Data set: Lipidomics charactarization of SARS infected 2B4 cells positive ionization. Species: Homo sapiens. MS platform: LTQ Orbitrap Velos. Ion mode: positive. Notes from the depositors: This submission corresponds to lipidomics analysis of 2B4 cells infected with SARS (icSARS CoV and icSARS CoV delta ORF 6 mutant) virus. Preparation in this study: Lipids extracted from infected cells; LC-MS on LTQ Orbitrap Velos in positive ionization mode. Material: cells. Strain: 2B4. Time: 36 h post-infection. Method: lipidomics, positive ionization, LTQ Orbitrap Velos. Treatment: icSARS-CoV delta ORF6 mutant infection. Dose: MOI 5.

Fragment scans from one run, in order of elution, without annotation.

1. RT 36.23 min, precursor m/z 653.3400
#MZ	Height
636.1979	100
295.2543	43
323.9724	22
597.3873	22
297.3270	19
296.2874	15
341.3471	9
321.9934	8
322.9815	8
596.4981	6
634.5955	6
369.4219	5
367.3531	4
267.2009	3
313.3237	3
279.2675	3
342.3275	3
541.3520	2

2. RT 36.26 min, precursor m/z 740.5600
#MZ	Height
599.5045	100
183.9993	48
681.4407	22
740.5628	12
598.5509	11
723.3677	9
597.4910	8
557.4803	5
722.5805	2
600.4890	2

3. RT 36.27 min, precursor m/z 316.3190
#MZ	Height
270.1893	100
298.2815	98
106.0571	50
260.1238	21
299.1374	17
256.3228	16
246.1995	7
274.2212	7
174.2213	7
259.1782	7
188.2036	6
227.1092	6
173.1117	6
241.1141	6
257.2772	6
210.2395	6
128.1505	5
285.1791	5
147.9841	5
258.1159	4
287.1416	4
275.1360	4

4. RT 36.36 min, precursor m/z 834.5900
#MZ	Height
184.0141	100
649.5372	67
747.5207	66
185.0143	21
748.5725	20
816.7778	18
647.5306	10
186.0144	8
627.5878	8
817.6424	7
563.4077	7
650.5474	7
775.5693	7
676.5824	6
689.5165	5
675.3414	5
736.6301	5
207.8837	5
774.5521	5
508.4011	4
788.6802	4
816.1414	3

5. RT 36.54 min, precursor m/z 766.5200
#MZ	Height
625.5395	100
624.5544	12
707.4864	11
184.0348	11
623.5330	8
626.1714	4
583.5037	2

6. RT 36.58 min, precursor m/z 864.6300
#MZ	Height
846.6538	100
522.5189	22
521.5229	15
540.6144	12
728.6083	8
679.6689	8
520.5864	7
653.6458	4
539.4770	3
847.5557	3

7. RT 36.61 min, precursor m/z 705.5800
#MZ	Height
184.0826	100
185.0535	32
687.6347	18
186.0297	13

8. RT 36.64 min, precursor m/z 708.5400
#MZ	Height
184.0079	100
184.9968	30
186.0051	13
350.2114	8
359.2559	3
652.4222	3
690.5153	2

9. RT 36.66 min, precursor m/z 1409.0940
#MZ	Height
889.6801	100
706.5990	77
703.6266	65
705.7053	10
888.8948	10
720.6002	9
704.6064	8
887.7446	4
717.6375	3
886.7017	3
1350.1991	2
685.6831	2

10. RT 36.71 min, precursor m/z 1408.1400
#MZ	Height
704.6147	100
887.6847	67
703.5979	51
705.6085	50
888.6924	49
886.6516	24
718.6526	4
719.7379	2
686.6118	2

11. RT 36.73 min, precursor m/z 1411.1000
#MZ	Height
890.6421	100
891.6372	76
707.5580	74
704.6191	66
706.5710	47
889.6615	43
708.5527	43
703.6066	39
705.6005	36
721.5533	8
720.6617	7
718.6746	4
722.6553	4
686.3549	4
1352.1602	3
887.6550	3
719.5972	3
888.7275	3
810.7073	2
717.6738	2
1393.1646	2

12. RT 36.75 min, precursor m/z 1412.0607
#MZ	Height
706.5923	100
707.5613	99
721.5800	15
720.5869	14
890.6461	7
889.6271	6
1354.0388	6
705.7584	4
708.5623	4
892.6177	3
891.6324	3
709.5603	3

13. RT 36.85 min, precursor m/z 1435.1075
#MZ	Height
915.6768	100
732.5938	82
703.6074	58
746.6406	9
914.7876	6
704.6309	4
731.5857	4
717.6271	3
685.6907	2
835.7610	2
730.6037	2

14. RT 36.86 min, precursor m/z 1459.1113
#MZ	Height
940.6422	100
757.5421	82
939.6274	76
756.5638	75
703.5797	59
704.5814	46
770.5675	10
771.6521	9
754.5632	6
706.5991	5
718.7521	3
1401.0964	3
758.1906	3
717.7756	3
881.5792	2
1442.3308	2
941.6716	2

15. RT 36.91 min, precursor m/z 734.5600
#MZ	Height
184.0046	100
184.9775	24
186.0021	10
376.2238	4

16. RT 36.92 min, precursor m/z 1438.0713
#MZ	Height
732.5923	100
706.5931	90
746.5963	15
720.5934	12
915.6360	8
917.6997	8
734.6175	7
733.6270	7
1379.0641	7
889.6219	6
705.8594	5
916.7803	5
704.7399	4
918.6757	4
707.6504	3
731.5914	3
735.5885	3

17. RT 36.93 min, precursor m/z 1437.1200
#MZ	Height
733.5739	100
916.6522	100
917.6636	89
704.6029	60
734.5920	57
703.6025	44
732.5841	43
915.6770	41
705.6043	34
731.5836	23
730.5225	20
706.5505	18
707.5545	16
747.6021	10
748.5989	7
746.6665	6
1378.1245	5
745.6605	3
718.7162	3
717.7228	3
720.6832	3
686.5342	3

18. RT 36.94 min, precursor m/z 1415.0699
#MZ	Height
708.5536	100
707.5676	98
709.5491	43
706.5834	39
722.5795	16
721.5869	14
1356.1559	8
891.6377	8
723.6254	6
892.7065	5
720.5958	5
890.6028	3

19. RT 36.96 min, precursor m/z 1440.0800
#MZ	Height
733.6002	100
707.5837	81
734.5959	66
706.5737	59
732.5995	51
708.5846	50
721.5865	12
748.6111	11
747.5992	11
720.5847	8
1381.0527	7
890.6309	7
746.5534	6
722.6713	5
916.6527	5
917.7517	4
891.7668	4
735.5475	3
889.7521	3
915.7378	2

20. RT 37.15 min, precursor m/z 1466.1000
#MZ	Height
733.6069	100
734.6097	60
732.6007	52
747.6144	12
748.6335	9
746.6389	7
1407.0215	6
760.6431	6
916.7195	5
706.6439	5
917.7477	4
759.5992	3
915.7124	2

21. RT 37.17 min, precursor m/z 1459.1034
#MZ	Height
939.6333	100
756.6222	90
703.6726	56
770.7136	10
755.8223	8
726.6769	6
753.5310	6
940.4043	5
754.5845	4
727.6364	4
707.6511	3
752.4713	3
717.6547	3
706.5473	2
666.5326	2
1441.2354	2
1400.0227	2
725.7565	2

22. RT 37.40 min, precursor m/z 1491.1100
#MZ	Height
759.5903	100
758.6144	88
732.5822	86
733.5815	84
773.6091	15
746.5909	13
747.6816	12
772.6439	12
1432.2057	11
942.6292	6
916.6432	6
915.6736	5
757.9589	4
941.6934	4
760.2837	4
734.5461	3
784.6303	3

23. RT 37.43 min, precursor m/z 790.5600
#MZ	Height
605.5796	100
183.9774	23
649.5338	12

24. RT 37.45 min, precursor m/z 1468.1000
#MZ	Height
734.6296	100
735.6348	73
733.6219	72
732.6255	25
736.6390	24
948.7804	17
765.6128	15
748.6450	15
764.6451	14
947.6907	12
703.6218	11
704.6484	10
749.6492	10
747.6416	8
1409.1936	7
918.7776	6
917.6932	5
761.6244	4
760.6552	4
750.6766	3
707.6598	3
919.6852	2

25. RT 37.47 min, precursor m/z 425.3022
#MZ	Height
369.2445	100
203.0997	36
257.0947	28
313.1545	21
175.1007	8
233.1624	6
407.3059	5
204.0620	4
397.3114	4
368.2479	4
243.0773	3
165.0348	3
221.1022	3
205.0973	2
311.1851	2
367.2533	2

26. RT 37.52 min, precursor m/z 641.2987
#MZ	Height
624.2246	100
267.2169	64
339.9868	20
584.3518	12
585.3573	7
249.1941	3

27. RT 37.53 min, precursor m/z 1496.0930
#MZ	Height
764.5804	100
732.5928	89
746.6016	13
778.6027	13
915.6432	7
790.6083	6
1437.0940	5
947.6743	5
706.5828	4
765.3706	4

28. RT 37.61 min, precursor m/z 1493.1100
#MZ	Height
760.6037	100
733.5732	81
759.6010	79
734.5649	75
761.5856	46
732.5656	38
758.6077	33
735.5773	29
1434.1119	14
774.6025	14
773.5851	13
747.5641	12
748.5867	11
775.6284	8
916.5211	5
943.7463	5
944.7596	5
790.6400	5
746.6522	4
973.6709	4
749.6304	4
917.5807	4

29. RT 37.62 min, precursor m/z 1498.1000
#MZ	Height
766.5984	100
765.5945	97
733.5813	77
732.5913	74
764.5671	47
734.5857	43
779.6388	12
792.6648	12
746.6465	11
1439.0515	11
747.7169	9
780.6786	8
748.5874	8
915.6538	7
916.7313	5
708.5640	5
791.6971	5
778.6150	5
949.6963	4
706.6049	4
707.5754	4
740.6148	3

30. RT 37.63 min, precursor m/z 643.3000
#MZ	Height
626.3153	100
267.2622	46
268.2414	19
625.6385	19
269.2299	18
342.0048	13
340.0205	7
624.6018	4
341.0599	4

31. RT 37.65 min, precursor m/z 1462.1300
#MZ	Height
942.6851	100
941.6685	67
759.6114	64
758.5996	61
704.6111	47
703.6311	43
732.5680	42
730.5820	40
916.6545	11
733.6780	10
729.5980	9
773.7129	9
772.6307	9
915.6296	7
756.5713	7
706.5729	7
1403.1387	6
744.5597	5
718.6644	4
746.6625	4
717.6989	3
943.6980	3

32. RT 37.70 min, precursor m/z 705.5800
#MZ	Height
184.0308	100
184.9814	31
687.6955	17
186.0771	15

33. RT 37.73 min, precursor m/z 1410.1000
#MZ	Height
890.6346	100
707.5933	80
706.5794	75
889.6542	75
678.5950	70
704.6089	60
732.5765	53
703.6193	52
746.6458	10
720.6719	9
692.6031	9
721.7004	7
915.7391	7
1351.0885	5
733.7097	3
718.7191	3
717.6479	3
861.8633	2

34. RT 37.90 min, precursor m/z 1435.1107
#MZ	Height
915.6578	100
732.6011	75
703.6083	54
746.6168	9
717.5858	3
685.6802	2

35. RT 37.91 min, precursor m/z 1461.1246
#MZ	Height
941.6821	100
758.6204	76
703.6127	49
732.6304	13
915.6948	12
729.6267	11
772.6987	7
759.6890	3
861.8092	2

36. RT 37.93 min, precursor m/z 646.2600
#MZ	Height
629.3723	100
628.5067	80
627.7082	62
281.2154	50
637.0692	34
589.4630	30
270.2542	23
268.2841	21
595.8669	21
269.2643	21
364.3141	18
590.4731	16
610.9233	15
548.4847	15
308.2809	15
336.2434	15
343.1317	11
267.2341	11
311.3074	9
363.4380	9
287.3181	8
599.5536	8

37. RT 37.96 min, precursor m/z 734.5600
#MZ	Height
184.0207	100
185.0085	31
186.0109	13

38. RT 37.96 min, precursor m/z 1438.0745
#MZ	Height
732.5992	100
706.6050	96
746.5892	11
720.6660	8
915.5948	6
889.7369	4
1379.0619	4
733.7316	3
917.6786	3
705.7732	3
734.6591	2
704.7892	2
791.7803	2
916.6401	2

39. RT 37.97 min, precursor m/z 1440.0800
#MZ	Height
707.6003	100
733.5975	97
734.5890	64
732.5878	60
706.5814	59
708.6335	49
747.6375	12
1381.0968	12
721.6443	11
748.7401	11
722.6510	10
746.6797	9
917.7596	9
720.5856	6
916.6135	4
891.7513	3
915.7073	3
735.2775	3
890.7638	2
889.6121	2
1380.2056	2

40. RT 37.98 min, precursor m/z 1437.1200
#MZ	Height
916.7637	100
917.6759	80
704.7413	74
733.5844	63
703.6272	49
915.6525	48
705.7286	41
732.6743	35
734.5145	31
759.6403	11
758.7140	10
678.6373	10
679.5649	8
747.6639	6
918.8572	5
1378.0472	5
707.6873	4
692.5978	4
818.8983	4
718.6304	4
888.7891	4
748.5270	4

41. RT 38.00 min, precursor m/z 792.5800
#MZ	Height
184.0130	100
607.5916	25
651.5497	10
184.9903	8
606.5992	4
605.6456	3
733.5026	2
623.6373	2
774.6354	2
525.4212	2

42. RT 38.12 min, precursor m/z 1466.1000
#MZ	Height
733.6122	100
734.5897	62
732.6149	57
747.6725	14
746.6213	8
748.7141	8
1407.1300	6
916.7124	6
759.6555	5
707.6023	5
917.7343	4
758.6830	3
708.6526	3
760.6744	3
706.6215	2

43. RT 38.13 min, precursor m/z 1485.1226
#MZ	Height
965.6696	100
782.6174	86
703.6356	53
796.6093	9
753.6976	5
783.6301	5
717.6827	4
732.5492	3
752.6978	3
733.6523	3
702.8015	2
1426.2213	2

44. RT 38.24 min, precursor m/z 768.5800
#MZ	Height
184.0303	100
185.0214	23
627.5802	17
186.0401	9
751.4562	2

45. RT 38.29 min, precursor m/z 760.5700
#MZ	Height
184.0505	100
185.0381	26
186.0399	10

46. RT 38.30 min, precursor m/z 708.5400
#MZ	Height
184.0396	100
185.0143	32
186.0065	13
652.4343	5

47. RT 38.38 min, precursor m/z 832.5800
#MZ	Height
184.0146	100
772.5313	54
773.5292	20
648.5504	8
771.6006	4
649.5392	3
647.5765	3
522.3851	3
184.7803	3
550.2875	2

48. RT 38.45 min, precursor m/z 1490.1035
#MZ	Height
758.5778	100
732.5396	89
772.6021	13
746.6537	13
915.6477	5
941.6353	5
1431.0880	5
784.5792	2
759.3688	2

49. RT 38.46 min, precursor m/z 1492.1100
#MZ	Height
759.6073	100
733.5915	86
760.6085	63
732.5839	58
734.6259	53
758.5876	50
773.6139	13
747.6749	12
1433.1472	11
748.7194	10
774.6509	8
772.6043	8
746.6575	7
942.6631	5
917.7230	5
916.6859	4
943.7523	3
915.7896	3
1432.1442	2

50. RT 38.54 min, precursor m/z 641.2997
#MZ	Height
624.2121	100
267.2287	63
339.9948	19
249.2111	4

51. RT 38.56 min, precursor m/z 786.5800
#MZ	Height
184.0725	100
185.0762	21
186.0768	13
645.4823	7
164.0073	2
187.0799	2

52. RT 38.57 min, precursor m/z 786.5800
#MZ	Height
184.0221	100
185.0080	28
743.5289	22
645.5480	19
186.0323	14
727.5122	5

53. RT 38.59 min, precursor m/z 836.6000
#MZ	Height
184.0181	100
651.5573	21
184.9872	21
185.9958	4

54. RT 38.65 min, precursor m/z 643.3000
#MZ	Height
626.2312	100
267.2448	33
268.2875	14
269.2292	11
341.9796	9
341.0545	5
340.0695	4

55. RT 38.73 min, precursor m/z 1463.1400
#MZ	Height
758.5979	100
941.6630	86
705.6189	64
772.6145	7
942.7100	5
719.6689	4
759.6499	4
704.6986	3
1404.2394	2

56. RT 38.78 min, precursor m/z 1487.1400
#MZ	Height
782.6284	100
965.6754	92
705.6335	52
796.5999	8
967.6870	5
966.7211	4
783.7671	4
784.6509	3
719.6923	2
1428.1605	2
703.6270	2

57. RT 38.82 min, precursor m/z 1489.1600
#MZ	Height
967.7698	100
784.6648	93
705.6241	45
783.7457	28
966.7809	26
706.6759	23
782.6388	18
707.6614	14
965.7714	9
798.7717	9
731.6337	4
720.7206	4
730.7386	3
1430.2120	3
758.7554	3
704.6562	3
759.6635	3
797.7236	3
908.7789	3
796.7298	3
732.6274	2
968.8246	2

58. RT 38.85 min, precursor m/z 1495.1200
#MZ	Height
734.5872	100
759.6838	100
737.6881	83
736.6818	80
758.6365	77
762.6754	62
790.7236	46
763.6063	43
735.6401	40
760.7126	39
973.6975	38
733.6467	34
761.7264	30
1436.0157	29
792.6598	29
732.7326	24
705.7322	22
975.7305	19
916.5465	18
751.7842	18
973.0134	17
773.7113	16

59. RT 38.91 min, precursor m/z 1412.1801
#MZ	Height
706.6206	100
707.6041	59
705.6252	51
889.7062	48
890.6876	46
888.7510	18
720.6608	5
721.6652	3

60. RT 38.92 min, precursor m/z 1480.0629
#MZ	Height
759.7404	100
721.6131	92
760.6938	89
722.6620	86
761.5936	59
720.6345	54
758.6538	33
734.5919	28
747.5332	26
773.8643	20
723.6534	18
1422.2617	13
736.7479	11
748.8521	11
1226.9302	9
774.8326	9
941.7375	9
732.5064	8
944.7346	8
958.7391	8
884.6349	8
877.5466	6

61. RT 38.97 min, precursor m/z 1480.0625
#MZ	Height
759.6301	100
721.5708	99
760.6094	56
720.5844	55
758.5709	53
722.5556	48
747.6133	21
773.6134	20
746.5762	12
748.6488	12
734.6581	12
735.6215	11
772.6747	10
732.6915	10
942.6874	10
733.6277	9
774.7631	9
1421.0391	8
904.7078	6
943.5667	6
905.6304	5
736.7699	4

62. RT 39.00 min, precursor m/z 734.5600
#MZ	Height
184.0098	100
184.9959	28
186.0070	14
350.2239	7
385.2986	3

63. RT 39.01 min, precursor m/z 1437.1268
#MZ	Height
915.6594	100
732.6085	98
705.6245	70
746.6270	10
719.7039	4
888.7726	3
1378.1295	3
856.6951	2
916.7881	2
